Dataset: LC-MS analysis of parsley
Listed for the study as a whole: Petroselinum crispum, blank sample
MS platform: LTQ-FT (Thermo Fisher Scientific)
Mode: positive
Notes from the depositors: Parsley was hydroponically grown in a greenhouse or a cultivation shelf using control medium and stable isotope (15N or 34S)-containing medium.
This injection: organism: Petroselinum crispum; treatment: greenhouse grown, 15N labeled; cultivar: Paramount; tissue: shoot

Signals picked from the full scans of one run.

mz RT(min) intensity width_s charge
503.1610 40.21 2.7e4 15 1
404.2279 40.21 2.6e4 15 -
416.2490 40.24 4.9e4 17 1
447.2226 40.24 3.8e4 13 1
666.3004 40.24 2.3e4 13 1
783.1622 40.27 5.8e4 15 1
400.2177 40.30 7.9e4 15 1
476.2974 40.30 4.2e4 16 -
581.6080 40.30 2.8e4 12 -
526.2190 40.30 2.8e4 10 -
613.9213 40.30 2.1e4 15 -
504.3382 40.34 7.4e4 14 1
497.2360 40.34 5.9e4 14 1
649.3232 40.34 2.2e4 16 1
398.2022 40.37 4.1e4 14 1
813.2092 40.37 3.7e4 16 1
508.2027 40.37 2.7e4 18 1
650.0626 40.37 2.4e4 17 -
499.2387 40.43 6.7e4 16 1
621.1816 40.43 5.1e4 12 1
651.3387 40.43 4.0e4 12 1
353.1627 40.43 3.4e4 14 1
627.1561 40.43 3.0e4 12 1
522.1822 40.43 2.3e4 20 -
650.0461 40.43 2.3e4 16 -
416.2310 40.47 8.7e4 14 1
571.2237 40.47 7.1e4 20 1
384.2228 40.47 4.6e4 16 1
409.1290 40.47 3.0e4 14 -
588.2499 40.50 3.6e4 16 1
404.1188 40.50 3.0e4 19 1
503.1915 40.50 2.8e4 15 1
468.2078 40.50 2.6e4 17 1
581.6426 40.50 2.4e4 12 -
650.0707 40.50 2.2e4 10 -
538.2132 40.50 2.2e4 25 1
415.2538 40.53 3.6e4 13 1
521.1869 40.53 3.1e4 21 -
581.6513 40.53 2.9e4 14 -
521.2020 40.57 1.1e5 17 1
594.3700 40.57 8.2e4 11 1
341.1384 40.57 5.9e4 17 1
562.1768 40.57 3.9e4 17 -
433.1705 40.57 2.9e4 21 1
413.1078 40.57 2.8e4 19 1
609.2029 40.57 2.4e4 13 1
491.2125 40.57 2.4e4 13 1
463.2176 40.57 2.2e4 24 -
757.2193 40.63 3.0e4 13 1
447.2226 40.69 3.2e4 13 -
434.2023 40.69 3.0e4 18 1
443.2374 40.72 5.3e4 16 1
581.6333 40.72 3.6e4 42 -
526.2408 40.72 3.1e4 38 -
613.9454 40.72 2.4e4 43 -
581.6243 40.75 2.7e4 13 -
356.2280 40.75 2.3e4 15 -
311.1701 40.78 3.1e4 14 -
650.0523 40.78 3.0e4 20 -
736.7243 40.78 2.1e4 20 -
690.6809 40.78 2.1e4 20 -
345.1544 40.81 3.7e4 14 1
650.0408 40.81 3.1e4 18 -
526.2241 40.84 3.9e4 29 -
581.6144 40.84 3.8e4 18 -
480.4670 40.84 2.8e4 20 -
348.2018 40.84 2.5e4 29 -
690.6627 40.84 2.4e4 22 -
736.7066 40.84 2.3e4 37 -
552.5337 40.84 2.1e4 18 -
650.0357 40.87 3.3e4 12 -
794.3451 40.87 2.7e4 12 1
1381.2739 40.87 2.4e4 22 -
439.1761 40.90 8.6e4 16 1
473.2958 40.90 4.8e4 12 1
650.0262 40.90 2.9e4 14 -
652.3562 40.90 2.9e4 12 1
673.3052 40.90 2.2e4 14 -
383.2097 40.93 9.8e4 14 1
423.2022 40.93 7.2e4 14 1
581.6062 40.93 3.1e4 14 -
526.2170 40.93 2.9e4 16 -
387.2014 40.93 2.2e4 24 -
581.5951 40.99 3.3e4 9 -
526.2071 40.99 3.2e4 12 -
650.0158 40.99 2.9e4 6 -
498.2548 40.99 2.7e4 16 1
613.9045 40.99 2.5e4 7 -
480.4510 40.99 2.2e4 11 -
473.2594 41.02 1.0e5 15 1
511.2154 41.02 7.6e4 13 1
631.2602 41.02 4.0e4 13 1
518.3174 41.02 3.9e4 17 1
538.2860 41.02 2.4e4 15 1
183.0864 41.02 2.1e4 44 -
465.2332 41.08 8.9e4 13 1
511.2386 41.08 4.6e4 15 1
528.2651 41.08 4.3e4 13 1
526.2413 41.08 2.4e4 8 -
479.1891 41.11 3.7e4 11 1
445.1423 41.11 2.3e4 14 1
486.2910 41.14 3.4e4 13 1
813.1415 41.14 2.3e4 16 1
340.1603 41.17 3.4e4 21 1
526.2489 41.17 3.1e4 22 -
551.2126 41.17 2.8e4 16 1
756.4049 41.20 1.1e5 12 1
341.0997 41.20 5.4e4 9 -
650.0562 41.20 2.9e4 14 -
695.3658 41.20 2.2e4 10 -
699.2503 41.23 2.5e4 15 1
499.2389 41.23 2.4e4 16 1
607.2025 41.26 4.4e4 19 1
521.2596 41.26 3.0e4 26 1
419.1700 41.28 2.5e4 8 1
566.2811 41.28 2.5e4 15 1
642.2395 41.28 2.5e4 25 1
341.0998 41.31 7.1e4 16 1
616.2606 41.31 4.2e4 13 1
541.2624 41.31 3.9e4 13 1
548.3646 41.31 3.5e4 13 1
395.0974 41.31 2.9e4 21 1
581.5882 41.31 2.9e4 10 -
650.0091 41.31 2.6e4 7 -
581.6011 41.31 2.5e4 21 -
650.0242 41.31 2.3e4 20 -
480.4451 41.31 2.2e4 6 -
183.0863 41.31 2.1e4 47 -
443.2374 41.34 7.1e4 16 1
843.2203 41.37 5.9e4 12 1
638.3962 41.37 3.5e4 13 1
460.2754 41.39 4.4e4 16 1
613.9390 41.39 3.0e4 15 -
846.3036 41.39 2.5e4 14 1
386.2749 41.43 6.6e4 15 1
436.2180 41.43 5.8e4 20 1
450.1971 41.43 3.9e4 25 1
581.6228 41.43 3.8e4 21 -
526.2311 41.43 3.7e4 21 -
650.0482 41.43 3.4e4 19 -
480.4738 41.43 2.6e4 11 -
690.6774 41.43 2.4e4 11 -
552.5421 41.43 2.1e4 20 -
379.1729 41.46 5.1e4 15 -
608.2190 41.49 3.3e4 21 1
896.4122 41.49 3.0e4 12 1
465.2332 41.53 8.3e4 15 1
348.2018 41.53 3.6e4 12 -
416.2493 41.53 2.4e4 13 -
385.1858 41.56 7.1e4 15 1
437.1814 41.56 2.8e4 15 -
530.1870 41.59 1.1e5 15 1
460.2574 41.59 9.3e4 15 1
397.1889 41.59 7.4e4 15 1
453.1554 41.59 6.3e4 15 1
942.4556 41.59 5.4e4 9 1
295.1024 41.59 5.3e4 13 -
581.6309 41.59 3.4e4 17 -
379.1784 41.59 3.0e4 15 -
463.2174 41.59 3.0e4 13 1
445.2069 41.59 2.7e4 30 1
495.1499 41.62 9.7e4 17 1
459.2800 41.65 4.9e4 13 1
635.2900 41.65 2.7e4 17 1
425.1443 41.68 4.1e4 17 1
526.2161 41.68 3.3e4 13 -
339.0923 41.68 2.6e4 15 -
326.1809 41.68 2.6e4 17 -
613.9180 41.68 2.4e4 37 -
480.4573 41.68 2.3e4 11 -
690.6520 41.68 2.2e4 12 -
339.1075 41.71 5.2e4 19 1
507.1629 41.71 2.5e4 24 -
552.2289 41.71 2.3e4 11 -
517.3221 41.71 2.3e4 13 -
498.2548 41.71 2.2e4 20 1
465.1393 41.75 2.2e4 17 1
542.2600 41.78 9.7e4 13 1
363.1801 41.78 5.8e4 13 1
350.2175 41.78 4.4e4 13 1
347.1702 41.78 3.9e4 17 1
492.2077 41.78 3.9e4 15 1
547.2390 41.78 3.6e4 17 -
492.2441 41.81 2.9e4 17 1
693.3336 41.81 2.7e4 9 1
345.1694 41.81 2.1e4 13 1
800.4314 41.84 4.2e4 11 1
647.2186 41.84 4.0e4 17 1
473.2562 41.84 4.0e4 13 1
581.6120 41.84 3.6e4 17 -
650.0332 41.84 3.1e4 36 -
480.4618 41.84 2.3e4 13 -
373.1130 41.87 1.0e5 21 1
484.2756 41.87 4.5e4 17 1
418.2470 41.87 2.7e4 15 -
390.1396 41.90 6.6e4 18 1
412.2178 41.90 5.5e4 13 1
538.2862 41.90 3.4e4 24 1
432.1503 41.90 2.6e4 20 1
464.2130 41.93 4.4e4 15 1
467.2284 41.93 4.0e4 13 1
413.1444 41.93 3.0e4 15 1
613.9306 41.93 2.7e4 19 -
552.5383 41.93 2.2e4 17 -
736.7131 41.93 2.2e4 24 -
387.2015 41.96 5.6e4 17 1
427.2361 41.96 3.8e4 13 1
787.2665 41.96 3.5e4 17 1
348.2017 41.96 2.7e4 8 -
480.4725 41.96 2.5e4 10 -
183.0864 41.96 2.3e4 32 -
549.1407 41.99 1.0e5 13 1
517.2859 41.99 7.3e4 15 1
463.2177 41.99 6.0e4 13 1
555.2418 41.99 4.0e4 13 1
526.2323 41.99 3.6e4 13 -
1381.2943 41.99 2.2e4 22 -
511.1710 42.02 3.5e4 15 1
347.1337 42.02 2.7e4 17 -
536.1976 42.06 8.3e4 22 1
348.2018 42.06 3.4e4 10 -
545.2235 42.06 2.6e4 13 1
562.3438 42.06 2.4e4 17 -
612.2501 42.09 3.3e4 17 1
465.2332 42.12 6.0e4 31 -
447.2227 42.12 4.3e4 19 1
541.3223 42.12 2.2e4 11 -
581.6322 42.15 3.1e4 21 -
650.0560 42.15 2.7e4 13 -
613.9429 42.15 2.3e4 17 -
350.2174 42.18 8.6e4 13 1
547.3328 42.18 7.2e4 13 1
512.2338 42.18 4.5e4 13 1
585.2884 42.18 2.9e4 11 1
581.6450 42.18 2.3e4 13 -
650.0672 42.18 2.2e4 13 -
526.2486 42.18 2.2e4 9 -
547.2390 42.21 6.3e4 19 1
442.1709 42.21 4.3e4 15 1
592.3907 42.21 2.4e4 15 1
399.1650 42.25 3.8e4 52 -
542.2448 42.28 4.9e4 15 1
355.1963 42.31 1.0e5 19 1
400.2542 42.31 5.3e4 17 1
393.1522 42.31 3.9e4 17 -
551.2125 42.31 3.3e4 13 1
363.1648 42.31 3.1e4 13 -
552.5444 42.31 2.2e4 21 -
711.1772 42.34 1.1e5 13 1
352.1603 42.34 5.7e4 19 -
281.1384 42.34 5.3e4 13 -
765.2244 42.34 4.1e4 17 1
472.2754 42.34 3.1e4 11 -
455.2488 42.34 3.0e4 13 -
443.1914 42.34 2.5e4 11 -
539.3430 42.37 3.8e4 42 -
616.2605 42.41 7.4e4 16 1
389.2171 42.41 5.3e4 13 1
519.1865 42.41 4.5e4 15 1
411.1135 42.41 2.4e4 18 -
504.3018 42.41 2.3e4 15 -
762.3185 42.44 8.4e4 16 1
581.6113 42.44 4.6e4 15 -
650.0328 42.44 4.0e4 20 -
653.2080 42.44 3.4e4 18 1
419.1914 42.44 3.4e4 15 1
613.9203 42.44 3.1e4 16 -
372.1654 42.44 2.9e4 16 -
429.1391 42.44 2.8e4 16 1
349.0894 42.44 2.8e4 18 -
552.5289 42.44 2.4e4 31 -
581.2443 42.44 2.2e4 13 1
327.1074 42.47 5.3e4 21 1
526.2232 42.47 4.3e4 17 -
480.4632 42.47 3.2e4 16 -
538.2862 42.47 3.2e4 13 -
383.1701 42.47 2.9e4 17 -
1381.2832 42.47 2.7e4 24 -
850.0356 42.47 2.3e4 25 -
706.1196 42.50 7.8e4 9 1
365.0633 42.50 4.0e4 16 -
526.2102 42.50 3.5e4 18 -
799.2086 42.50 3.4e4 9 1
506.1874 42.50 2.7e4 14 1
736.6861 42.50 2.7e4 24 -
798.2038 42.50 2.4e4 9 -
680.1677 42.50 2.2e4 12 2
380.0192 42.50 2.1e4 7 -
870.1671 42.53 6.6e4 9 1
421.0457 42.53 5.3e4 10 -
650.0224 42.53 3.8e4 18 -
1032.2194 42.53 2.9e4 9 1
480.4558 42.53 2.8e4 26 -
736.6999 42.53 2.7e4 20 -
391.2845 42.53 2.3e4 38 1
671.2142 42.55 6.0e4 13 -
843.2201 42.55 4.9e4 11 1
474.2050 42.55 3.0e4 17 -
690.6636 42.55 2.9e4 29 -
1105.0334 42.55 2.2e4 23 -
445.1342 42.58 6.1e4 21 -
643.3175 42.58 2.3e4 38 1
534.1823 42.58 2.2e4 11 -
440.2331 42.58 2.2e4 11 1
457.1837 42.61 8.8e4 13 1
497.1818 42.61 7.9e4 15 1
423.2047 42.61 5.9e4 10 1
492.2442 42.61 4.7e4 15 1
550.2135 42.61 3.9e4 15 -
481.2079 42.61 3.8e4 13 -
535.2751 42.61 3.8e4 11 1
480.4680 42.61 2.9e4 17 -
642.2396 42.61 2.9e4 20 -
552.5357 42.61 2.6e4 21 -
641.1718 42.63 4.9e4 11 1
576.2292 42.63 2.1e4 13 -
503.3066 42.66 4.4e4 15 1
581.5987 42.66 4.2e4 7 -
848.3907 42.66 3.3e4 10 1
1381.2476 42.66 2.8e4 21 -
537.1243 42.66 2.7e4 17 -
552.5191 42.66 2.5e4 10 -
423.2006 42.69 5.5e4 22 1
526.2051 42.69 3.8e4 10 -
899.2465 42.69 3.5e4 14 1
613.9085 42.69 3.3e4 15 -
480.4501 42.69 3.2e4 7 -
829.2195 42.72 1.1e5 14 1
430.3012 42.72 6.9e4 15 -
526.2311 42.72 3.3e4 19 -
650.0438 42.72 3.2e4 12 -
445.1789 42.72 2.6e4 15 -
736.7113 42.72 2.6e4 19 -
613.9312 42.72 2.6e4 20 -
552.5407 42.72 2.1e4 12 -
612.2504 42.74 6.1e4 18 1
443.1915 42.74 5.2e4 13 1
541.3221 42.74 2.8e4 12 1
631.2316 42.74 2.1e4 9 -
425.0927 42.78 6.6e4 16 1
385.1858 42.78 5.1e4 13 1
934.3930 42.78 2.8e4 11 1
657.2705 42.81 5.0e4 18 1
390.1761 42.81 4.4e4 15 1
547.2393 42.81 3.0e4 20 1
339.1076 42.81 2.8e4 19 -
527.2290 42.84 8.4e4 13 1
413.1079 42.84 8.2e4 25 1
471.2624 42.84 7.1e4 12 1
581.6348 42.84 3.9e4 19 -
595.2240 42.84 3.4e4 17 1
511.2548 42.84 3.0e4 13 1
842.2367 42.84 2.9e4 17 1
613.9493 42.84 2.6e4 13 -
564.1927 42.87 4.1e4 22 1
561.3123 42.87 4.1e4 15 1
586.2500 42.87 3.5e4 15 1
650.0556 42.87 3.4e4 10 -
533.2015 42.87 2.1e4 11 -
892.3459 42.94 4.7e4 22 1
581.6253 42.94 2.9e4 11 -
449.2384 42.97 6.3e4 14 1
896.3772 42.97 4.2e4 14 1
287.1854 42.97 3.1e4 12 -
460.2756 43.00 6.5e4 14 1
551.1038 43.00 3.9e4 18 1
591.3591 43.00 3.7e4 14 1
295.1024 43.03 3.4e4 22 -
513.2545 43.03 3.2e4 14 -
1071.3211 43.03 2.9e4 12 1
562.2134 43.03 2.8e4 14 -
283.1541 43.07 3.4e4 24 1
581.6179 43.07 2.8e4 14 -
942.4557 43.07 2.7e4 18 1
566.2813 43.07 2.5e4 16 1
1028.4934 43.07 2.3e4 14 1
526.2248 43.10 2.2e4 14 -
705.2522 43.14 3.6e4 12 1
499.1814 43.14 2.4e4 14 1
755.1992 43.14 2.2e4 14 1
581.1504 43.17 6.7e4 14 1
445.2069 43.17 3.5e4 39 -
606.2398 43.17 2.9e4 12 1
784.4549 43.20 5.4e4 10 1
716.4065 43.20 3.8e4 14 1
681.3697 43.20 2.9e4 16 -
526.2493 43.24 4.8e4 18 1
699.3806 43.24 2.5e4 45 -
1000.4401 43.24 2.4e4 16 1
827.2253 43.27 3.4e4 13 1
341.1383 43.27 3.2e4 10 1
411.1287 43.31 4.5e4 15 1
482.2237 43.31 2.7e4 13 -
738.3765 43.31 2.5e4 14 -
690.6702 43.31 2.3e4 29 -
429.1393 43.34 9.1e4 13 1
369.1182 43.34 9.1e4 19 1
404.1554 43.34 7.5e4 21 1
1058.4255 43.34 3.2e4 13 1
699.2808 43.34 3.2e4 11 1
